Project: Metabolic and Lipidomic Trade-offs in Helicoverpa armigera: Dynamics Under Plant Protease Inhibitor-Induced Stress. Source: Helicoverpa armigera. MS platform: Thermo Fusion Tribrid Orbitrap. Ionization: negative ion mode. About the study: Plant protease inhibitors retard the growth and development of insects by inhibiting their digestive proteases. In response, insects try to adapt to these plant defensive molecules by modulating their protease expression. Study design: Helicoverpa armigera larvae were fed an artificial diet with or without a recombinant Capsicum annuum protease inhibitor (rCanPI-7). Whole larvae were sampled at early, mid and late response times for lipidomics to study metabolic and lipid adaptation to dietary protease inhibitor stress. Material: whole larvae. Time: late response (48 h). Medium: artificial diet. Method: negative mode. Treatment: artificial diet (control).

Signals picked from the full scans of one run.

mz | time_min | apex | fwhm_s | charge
1049.730 | 13.62 | 1.1e4 | 25 | -
636.828 | 13.65 | 5.4e4 | 50 | 1
952.747 | 13.65 | 3.6e4 | 16 | -
978.762 | 13.65 | 2.0e4 | 18 | 1
986.793 | 13.65 | 1.7e4 | 25 | -
582.881 | 13.65 | 1.2e4 | 54 | -
762.774 | 13.65 | 1.2e4 | 28 | -
461.881 | 13.65 | 1.0e4 | 30 | -
764.771 | 13.65 | 9.8e3 | 27 | -
782.831 | 13.68 | 6.8e4 | 48 | 1
568.840 | 13.68 | 6.4e4 | 63 | 1
860.847 | 13.68 | 5.3e4 | 48 | 1
818.629 | 13.68 | 4.9e4 | 18 | 1
772.802 | 13.68 | 3.4e4 | 41 | -
537.900 | 13.68 | 2.8e4 | 68 | -
377.085 | 13.68 | 1.7e4 | 75 | -
996.822 | 13.68 | 1.6e4 | 36 | -
628.796 | 13.68 | 1.5e4 | 39 | -
595.859 | 13.68 | 1.5e4 | 34 | -
594.843 | 13.68 | 1.4e4 | 65 | -
908.777 | 13.68 | 1.4e4 | 29 | -
560.808 | 13.68 | 1.4e4 | 65 | -
673.875 | 13.68 | 1.4e4 | 54 | -
842.787 | 13.68 | 1.4e4 | 32 | -
591.077 | 13.68 | 1.3e4 | 74 | -
662.830 | 13.68 | 1.2e4 | 46 | -
686.622 | 13.68 | 1.1e4 | 7 | -
886.616 | 13.68 | 1.1e4 | 16 | -
255.160 | 13.68 | 1.1e4 | 144 | -
976.766 | 13.68 | 1.0e4 | 23 | -
696.652 | 13.71 | 3.9e4 | 11 | 1
706.812 | 13.71 | 3.0e4 | 43 | -
1064.601 | 13.71 | 2.9e4 | 19 | 1
899.647 | 13.71 | 2.2e4 | 21 | 1
766.693 | 13.71 | 2.2e4 | 11 | 1
770.688 | 13.71 | 2.1e4 | 9 | -
459.884 | 13.71 | 2.1e4 | 59 | -
511.885 | 13.71 | 2.0e4 | 63 | -
967.634 | 13.71 | 1.4e4 | 16 | 1
850.610 | 13.71 | 1.3e4 | 23 | -
793.863 | 13.71 | 1.2e4 | 39 | 1
986.584 | 13.71 | 1.0e4 | 19 | -
928.626 | 13.74 | 8.1e4 | 21 | 1
831.660 | 13.74 | 7.9e4 | 19 | 1
996.613 | 13.74 | 3.9e4 | 21 | 1
738.662 | 13.74 | 3.0e4 | 12 | 1
740.678 | 13.74 | 2.7e4 | 14 | 1
388.118 | 13.74 | 1.8e4 | 127 | -
341.145 | 13.74 | 1.5e4 | 104 | -
663.847 | 13.74 | 1.2e4 | 32 | -
835.627 | 13.77 | 3.3e4 | 18 | 1
1132.587 | 13.77 | 2.1e4 | 23 | 1
708.651 | 13.77 | 1.6e4 | 14 | -
379.268 | 13.80 | 2.7e4 | 99 | -
903.613 | 13.80 | 1.0e4 | 18 | -
794.622 | 13.86 | 6.2e4 | 12 | 1
439.888 | 13.86 | 1.6e4 | 83 | -
755.677 | 13.86 | 1.4e4 | 12 | -
318.952 | 13.86 | 1.3e4 | 81 | -
844.643 | 13.89 | 8.2e4 | 25 | -
400.909 | 13.89 | 2.1e4 | 71 | -
710.667 | 13.89 | 1.6e4 | 12 | -
332.922 | 13.89 | 1.3e4 | 96 | -
912.631 | 13.92 | 2.2e4 | 24 | -
784.704 | 13.92 | 1.7e4 | 11 | 1
752.677 | 13.92 | 1.5e4 | 9 | 1
992.804 | 13.92 | 1.2e4 | 13 | -
333.938 | 13.95 | 2.8e4 | 67 | -
754.693 | 13.95 | 9.7e3 | 14 | 1
376.903 | 13.98 | 6.8e4 | 67 | 1
722.667 | 13.98 | 2.3e4 | 12 | 1
527.871 | 13.98 | 1.8e4 | 57 | -
590.902 | 13.98 | 1.7e4 | 68 | -
424.833 | 13.98 | 1.2e4 | 60 | -
453.926 | 14.01 | 5.4e4 | 84 | -
954.641 | 14.01 | 2.5e4 | 27 | 1
901.662 | 14.01 | 1.6e4 | 20 | 1
1022.629 | 14.01 | 1.3e4 | 22 | -
980.618 | 14.01 | 1.3e4 | 29 | -
496.949 | 14.01 | 9.8e3 | 62 | -
886.654 | 14.04 | 7.8e4 | 24 | 1
833.675 | 14.04 | 4.5e4 | 22 | 1
265.951 | 14.04 | 1.7e4 | 63 | -
766.693 | 14.09 | 1.1e4 | 15 | -
235.926 | 14.09 | 9.9e3 | 75 | -
317.951 | 14.12 | 3.6e4 | 86 | -
724.682 | 14.12 | 2.0e4 | 11 | 1
768.709 | 14.12 | 1.7e4 | 15 | 1
435.894 | 14.12 | 1.4e4 | 92 | -
390.880 | 14.12 | 9.8e3 | 61 | -
783.708 | 14.14 | 1.9e4 | 13 | -
249.964 | 14.14 | 1.7e4 | 86 | -
432.865 | 14.17 | 6.1e4 | 66 | -
364.877 | 14.17 | 5.1e4 | 56 | -
367.906 | 14.17 | 2.5e4 | 98 | -
492.821 | 14.17 | 1.6e4 | 60 | -
558.811 | 14.17 | 1.6e4 | 61 | -
1132.681 | 14.17 | 1.5e4 | 11 | 1
311.169 | 14.17 | 1.5e4 | 102 | -
458.868 | 14.17 | 1.4e4 | 61 | -
736.683 | 14.17 | 1.1e4 | 11 | 1
428.961 | 14.17 | 1.0e4 | 60 | -
354.849 | 14.17 | 1.0e4 | 60 | -
500.852 | 14.19 | 7.5e4 | 61 | -
296.890 | 14.19 | 4.8e4 | 55 | -
434.862 | 14.19 | 4.7e4 | 53 | -
502.849 | 14.19 | 4.2e4 | 61 | -
401.925 | 14.19 | 3.5e4 | 66 | -
366.875 | 14.19 | 3.4e4 | 60 | -
454.927 | 14.19 | 2.3e4 | 69 | -
409.311 | 14.19 | 1.6e4 | 99 | -
490.824 | 14.19 | 1.4e4 | 58 | -
526.855 | 14.19 | 1.4e4 | 71 | -
626.798 | 14.19 | 1.3e4 | 10 | -
288.858 | 14.19 | 1.1e4 | 47 | -
410.957 | 14.19 | 1.0e4 | 71 | -
478.944 | 14.19 | 9.7e3 | 51 | -
240.929 | 14.22 | 3.2e4 | 81 | -
298.887 | 14.22 | 3.1e4 | 58 | -
391.896 | 14.22 | 1.7e4 | 58 | -
325.184 | 14.22 | 1.7e4 | 109 | -
323.909 | 14.22 | 1.5e4 | 55 | -
422.836 | 14.22 | 1.2e4 | 48 | -
312.973 | 14.22 | 1.1e4 | 131 | -
469.913 | 14.25 | 3.9e4 | 68 | -
429.150 | 14.25 | 1.4e4 | 96 | -
230.900 | 14.25 | 1.2e4 | 63 | -
228.903 | 14.28 | 1.7e4 | 71 | -
299.919 | 14.30 | 1.7e4 | 103 | -
750.698 | 14.30 | 1.4e4 | 12 | 1
361.163 | 14.33 | 4.3e4 | 104 | -
303.057 | 14.37 | 1.6e4 | 52 | -
891.711 | 14.39 | 1.0e4 | 11 | 1
338.197 | 14.40 | 5.3e4 | 111 | -
257.052 | 14.40 | 3.3e4 | 75 | -
752.714 | 14.40 | 1.2e4 | 10 | 1
580.865 | 14.44 | 1.8e4 | 8 | -
848.771 | 14.46 | 1.1e4 | 8 | 1
714.844 | 14.47 | 1.4e4 | 8 | -
811.739 | 14.47 | 1.4e4 | 9 | 1
367.051 | 14.47 | 1.1e4 | 77 | -
394.971 | 14.47 | 1.0e4 | 75 | -
648.853 | 14.47 | 9.8e3 | 6 | -
636.827 | 14.47 | 9.7e3 | 7 | -
1134.695 | 14.48 | 9.9e3 | 11 | -
326.984 | 14.50 | 1.1e4 | 78 | -
371.901 | 14.52 | 1.3e4 | 76 | -
261.134 | 14.52 | 1.2e4 | 108 | -
362.166 | 14.52 | 9.7e3 | 75 | -
299.098 | 14.53 | 4.8e4 | 61 | -
920.745 | 14.62 | 1.3e4 | 10 | -
919.742 | 14.65 | 1.8e4 | 13 | -
775.597 | 14.76 | 9.5e3 | 5 | -
374.906 | 14.77 | 1.9e4 | 6 | -
738.507 | 14.78 | 9.6e3 | 5 | 1
947.773 | 14.87 | 3.2e4 | 13 | 1
901.749 | 14.89 | 9.5e3 | 10 | 1
961.789 | 15.00 | 1.1e4 | 12 | -
238.931 | 15.01 | 9.9e3 | 9 | -
455.101 | 15.02 | 1.3e4 | 8 | -
975.804 | 15.06 | 4.1e4 | 12 | -
977.811 | 15.07 | 1.0e4 | 7 | -
976.808 | 15.10 | 2.8e4 | 13 | -
989.820 | 15.19 | 1.4e4 | 15 | -
990.823 | 15.27 | 1.0e4 | 14 | -
1003.836 | 15.30 | 2.5e4 | 11 | -
888.669 | 15.32 | 1.5e4 | 12 | -
1004.839 | 15.33 | 1.8e4 | 11 | 1
1018.856 | 15.33 | 9.5e3 | 10 | -
202.079 | 15.37 | 1.3e4 | 2 | -
1017.852 | 15.37 | 1.2e4 | 6 | -
914.686 | 15.57 | 2.6e4 | 38 | 1
982.674 | 15.60 | 1.1e4 | 32 | 1
345.104 | 15.63 | 3.4e4 | 47 | 1
326.984 | 15.68 | 1.2e4 | 132 | -
312.973 | 15.68 | 1.1e4 | 53 | -
367.052 | 15.68 | 1.0e4 | 29 | -
338.198 | 15.72 | 5.4e4 | 73 | -
387.151 | 15.72 | 9.5e3 | 32 | -
341.146 | 15.74 | 1.5e4 | 59 | -
357.094 | 15.76 | 9.8e3 | 61 | -
253.145 | 15.79 | 1.5e4 | 130 | -
361.164 | 15.88 | 4.7e4 | 128 | 1
230.900 | 15.88 | 1.9e4 | 112 | -
268.983 | 15.88 | 1.1e4 | 61 | -
1113.948 | 15.88 | 1.0e4 | 11 | -
298.888 | 15.91 | 5.2e4 | 113 | -
286.862 | 15.94 | 1.8e4 | 77 | -
434.863 | 15.97 | 8.0e4 | 114 | 1
228.903 | 15.97 | 2.7e4 | 112 | -
339.201 | 16.00 | 1.8e4 | 118 | -
356.847 | 16.00 | 1.4e4 | 107 | -
364.878 | 16.03 | 8.1e4 | 113 | -
366.875 | 16.03 | 5.6e4 | 113 | -
391.897 | 16.03 | 2.7e4 | 114 | -
424.834 | 16.03 | 2.6e4 | 105 | -
354.849 | 16.03 | 1.6e4 | 80 | -
307.923 | 16.03 | 1.6e4 | 121 | -
890.719 | 16.03 | 1.5e4 | 95 | -
587.828 | 16.03 | 1.2e4 | 97 | -
643.852 | 16.03 | 9.6e3 | 19 | -
288.859 | 16.06 | 1.9e4 | 99 | -
550.781 | 16.06 | 1.6e4 | 68 | -
296.891 | 16.09 | 7.6e4 | 115 | -
422.837 | 16.09 | 2.7e4 | 81 | -
620.765 | 16.09 | 1.1e4 | 68 | -
1034.726 | 16.09 | 1.1e4 | 98 | -
628.797 | 16.12 | 5.1e4 | 107 | -
830.763 | 16.12 | 3.4e4 | 104 | -
898.751 | 16.12 | 2.6e4 | 106 | -
323.910 | 16.12 | 2.2e4 | 109 | -
429.151 | 16.12 | 2.0e4 | 126 | -
754.743 | 16.15 | 1.9e4 | 95 | -
504.847 | 16.15 | 1.8e4 | 107 | -
597.857 | 16.15 | 1.5e4 | 102 | -
255.922 | 16.15 | 1.1e4 | 77 | -
492.822 | 16.18 | 4.0e4 | 104 | -
379.269 | 16.18 | 3.4e4 | 109 | 1
491.360 | 16.18 | 2.2e4 | 90 | -
1141.980 | 16.18 | 2.0e4 | 14 | 1
572.835 | 16.18 | 1.8e4 | 111 | -
822.731 | 16.18 | 1.6e4 | 73 | -
752.746 | 16.18 | 1.4e4 | 91 | -
696.785 | 16.21 | 5.6e4 | 106 | -
694.788 | 16.21 | 5.5e4 | 106 | -
560.809 | 16.21 | 5.0e4 | 106 | -
968.735 | 16.21 | 2.0e4 | 104 | -
562.806 | 16.21 | 1.7e4 | 93 | -
311.202 | 16.21 | 1.5e4 | 97 | -
513.883 | 16.21 | 1.4e4 | 124 | -
834.757 | 16.21 | 1.2e4 | 84 | -
789.795 | 16.21 | 1.1e4 | 86 | -
609.559 | 16.24 | 5.0e4 | 104 | 1
325.185 | 16.24 | 2.3e4 | 111 | -
311.169 | 16.24 | 2.1e4 | 117 | -
698.781 | 16.24 | 1.8e4 | 106 | -
828.578 | 16.24 | 1.5e4 | 76 | 1
328.169 | 16.24 | 1.3e4 | 88 | -
494.819 | 16.24 | 1.3e4 | 102 | -
420.251 | 16.24 | 1.3e4 | 140 | -
832.609 | 16.24 | 1.1e4 | 84 | -
664.829 | 16.24 | 1.1e4 | 109 | -
519.841 | 16.24 | 1.1e4 | 98 | -
426.831 | 16.24 | 1.0e4 | 56 | -
686.756 | 16.27 | 2.1e4 | 93 | -
482.793 | 16.27 | 1.1e4 | 84 | -
808.796 | 16.27 | 1.1e4 | 86 | -
581.528 | 16.30 | 4.2e4 | 107 | 1
826.562 | 16.30 | 1.1e4 | 82 | -
558.812 | 16.33 | 5.0e4 | 107 | -
548.784 | 16.33 | 1.3e4 | 79 | -
362.938 | 16.33 | 1.1e4 | 114 | -
840.792 | 16.36 | 8.3e4 | 111 | -
377.273 | 16.36 | 6.1e4 | 125 | 1
490.825 | 16.36 | 3.9e4 | 104 | -
409.312 | 16.36 | 2.2e4 | 112 | -
637.591 | 16.36 | 1.9e4 | 107 | -
618.768 | 16.36 | 1.9e4 | 97 | -
410.958 | 16.36 | 1.7e4 | 124 | -
517.844 | 16.36 | 1.6e4 | 105 | -
653.819 | 16.36 | 1.5e4 | 100 | -
820.734 | 16.36 | 1.1e4 | 86 | -
762.775 | 16.39 | 4.4e4 | 106 | -
966.738 | 16.39 | 1.9e4 | 100 | -
478.945 | 16.39 | 1.5e4 | 115 | -
461.882 | 16.39 | 1.4e4 | 105 | -
652.803 | 16.39 | 1.2e4 | 106 | -
655.816 | 16.39 | 1.1e4 | 97 | -
722.788 | 16.39 | 1.0e4 | 46 | -
459.885 | 16.42 | 3.7e4 | 112 | -
1170.012 | 16.42 | 2.1e4 | 14 | 1
721.807 | 16.42 | 1.4e4 | 100 | -
296.231 | 16.42 | 1.2e4 | 147 | -
788.778 | 16.42 | 1.2e4 | 104 | -
393.894 | 16.42 | 1.1e4 | 108 | -
554.909 | 16.42 | 1.1e4 | 48 | -
445.074 | 16.42 | 1.1e4 | 80 | -
832.760 | 16.45 | 3.1e4 | 104 | -
585.832 | 16.45 | 1.7e4 | 104 | -
766.769 | 16.45 | 1.4e4 | 104 | -
1036.723 | 16.45 | 1.4e4 | 95 | -
342.970 | 16.45 | 1.2e4 | 118 | -
752.320 | 16.45 | 1.1e4 | 38 | -
844.786 | 16.45 | 9.9e3 | 64 | -
626.800 | 16.48 | 5.5e4 | 106 | -
265.148 | 16.48 | 2.0e4 | 101 | -
462.960 | 16.48 | 1.6e4 | 130 | -
436.860 | 16.48 | 1.6e4 | 105 | -
774.801 | 16.50 | 7.9e4 | 109 | -
900.748 | 16.50 | 2.6e4 | 106 | -
841.792 | 16.50 | 2.5e4 | 93 | -
529.869 | 16.50 | 1.4e4 | 109 | -
368.872 | 16.50 | 1.0e4 | 87 | -
802.562 | 16.50 | 1.0e4 | 78 | -
643.852 | 16.50 | 9.4e3 | 21 | -
764.772 | 16.53 | 4.1e4 | 106 | -
708.810 | 16.53 | 1.7e4 | 111 | -
616.771 | 16.53 | 1.6e4 | 97 | -
595.860 | 16.56 | 4.2e4 | 109 | -
630.794 | 16.56 | 1.8e4 | 104 | -
569.845 | 16.56 | 1.7e4 | 111 | -
720.791 | 16.56 | 1.1e4 | 102 | -
958.817 | 16.56 | 9.8e3 | 7 | -
640.823 | 16.59 | 1.9e4 | 111 | -
546.934 | 16.59 | 1.7e4 | 117 | -
938.758 | 16.59 | 1.3e4 | 57 | -
688.753 | 16.59 | 1.1e4 | 77 | -
469.914 | 16.62 | 7.3e4 | 125 | -
240.929 | 16.62 | 5.1e4 | 132 | -
684.759 | 16.62 | 1.7e4 | 95 | -
430.926 | 16.62 | 1.2e4 | 115 | -
571.499 | 16.62 | 1.2e4 | 88 | -
734.795 | 16.62 | 1.1e4 | 88 | -
643.840 | 16.62 | 1.0e4 | 18 | -
890.828 | 16.62 | 9.5e3 | 23 | -
503.854 | 16.65 | 1.2e4 | 80 | -
972.751 | 16.65 | 1.1e4 | 61 | 1
573.856 | 16.65 | 1.1e4 | 25 | -
733.833 | 16.65 | 1.1e4 | 50 | -
821.306 | 16.65 | 9.5e3 | 36 | -
443.898 | 16.68 | 3.8e4 | 123 | -
614.921 | 16.68 | 1.5e4 | 95 | -
360.975 | 16.68 | 1.4e4 | 128 | -
1198.043 | 16.68 | 1.3e4 | 16 | 1
711.827 | 16.68 | 1.1e4 | 65 | -
584.816 | 16.68 | 1.1e4 | 107 | -
949.786 | 16.68 | 9.5e3 | 13 | -
842.789 | 16.71 | 5.4e4 | 111 | -
527.873 | 16.71 | 4.1e4 | 111 | -
818.827 | 16.71 | 1.0e4 | 25 | -
916.703 | 16.74 | 2.0e4 | 47 | 1
318.948 | 16.74 | 1.7e4 | 90 | -
497.139 | 16.74 | 1.5e4 | 123 | -
501.857 | 16.74 | 1.3e4 | 102 | -
870.770 | 16.74 | 1.1e4 | 38 | -
718.326 | 16.74 | 1.0e4 | 41 | -
1010.760 | 16.74 | 9.6e3 | 23 | -
700.801 | 16.77 | 1.2e4 | 84 | -
792.327 | 16.77 | 1.1e4 | 41 | -
961.296 | 16.77 | 9.7e3 | 32 | -
1012.758 | 16.77 | 9.5e3 | 27 | -
768.788 | 16.80 | 1.2e4 | 66 | -
565.127 | 16.80 | 1.2e4 | 109 | -
571.842 | 16.80 | 1.2e4 | 100 | -
381.869 | 16.80 | 1.0e4 | 67 | -
672.821 | 16.80 | 9.9e3 | 86 | -
637.831 | 16.83 | 2.4e4 | 102 | -
807.797 | 16.83 | 1.9e4 | 84 | -
639.829 | 16.83 | 1.3e4 | 100 | -
1006.745 | 16.83 | 1.1e4 | 36 | -
976.767 | 16.86 | 4.2e4 | 113 | -
675.837 | 16.86 | 3.3e4 | 81 | -
670.823 | 16.86 | 1.6e4 | 75 | -
859.316 | 16.86 | 1.5e4 | 79 | -
1113.741 | 16.86 | 1.2e4 | 86 | -
300.885 | 16.86 | 9.6e3 | 79 | -
598.935 | 16.89 | 1.6e4 | 123 | -
449.856 | 16.89 | 1.5e4 | 99 | -
537.901 | 16.92 | 6.9e4 | 122 | -
390.881 | 16.95 | 9.5e3 | 111 | -
599.531 | 16.98 | 1.6e4 | 90 | -
1151.750 | 16.98 | 1.1e4 | 30 | -
666.807 | 16.98 | 1.0e4 | 34 | -
802.563 | 16.98 | 9.6e3 | 30 | -
394.972 | 17.01 | 1.4e4 | 134 | -
775.804 | 17.01 | 1.3e4 | 104 | -
603.834 | 17.01 | 1.2e4 | 65 | -
1079.747 | 17.01 | 1.2e4 | 82 | -
876.784 | 17.01 | 1.1e4 | 29 | -
1104.711 | 17.01 | 9.5e3 | 97 | -
579.874 | 17.04 | 5.1e4 | 124 | -
910.777 | 17.04 | 4.2e4 | 109 | -
671.821 | 17.04 | 2.2e4 | 90 | -
935.799 | 17.04 | 1.2e4 | 97 | -
787.313 | 17.04 | 9.6e3 | 11 | -
731.836 | 17.10 | 2.7e4 | 106 | -
740.809 | 17.10 | 1.4e4 | 84 | -
707.817 | 17.10 | 1.3e4 | 104 | -
682.909 | 17.10 | 1.2e4 | 100 | -
663.848 | 17.13 | 3.5e4 | 111 | -
265.951 | 17.13 | 3.1e4 | 127 | -
705.818 | 17.13 | 2.9e4 | 104 | -
773.805 | 17.13 | 2.8e4 | 100 | -
977.767 | 17.13 | 2.3e4 | 93 | -
1011.759 | 17.13 | 1.8e4 | 47 | -
649.858 | 17.13 | 1.6e4 | 124 | -
738.811 | 17.13 | 1.5e4 | 90 | -
867.812 | 17.13 | 1.5e4 | 74 | -
665.845 | 17.13 | 1.3e4 | 95 | -
904.765 | 17.13 | 1.2e4 | 11 | -
967.739 | 17.13 | 9.5e3 | 25 | -
333.939 | 17.16 | 4.9e4 | 128 | -
666.923 | 17.16 | 1.7e4 | 109 | -
530.947 | 17.16 | 1.6e4 | 124 | -
894.309 | 17.16 | 1.0e4 | 36 | -
1044.754 | 17.19 | 2.4e4 | 106 | 1
778.321 | 17.19 | 1.1e4 | 50 | -
528.853 | 17.19 | 1.1e4 | 114 | -
641.844 | 17.25 | 2.6e4 | 97 | -
689.347 | 17.25 | 1.3e4 | 61 | -
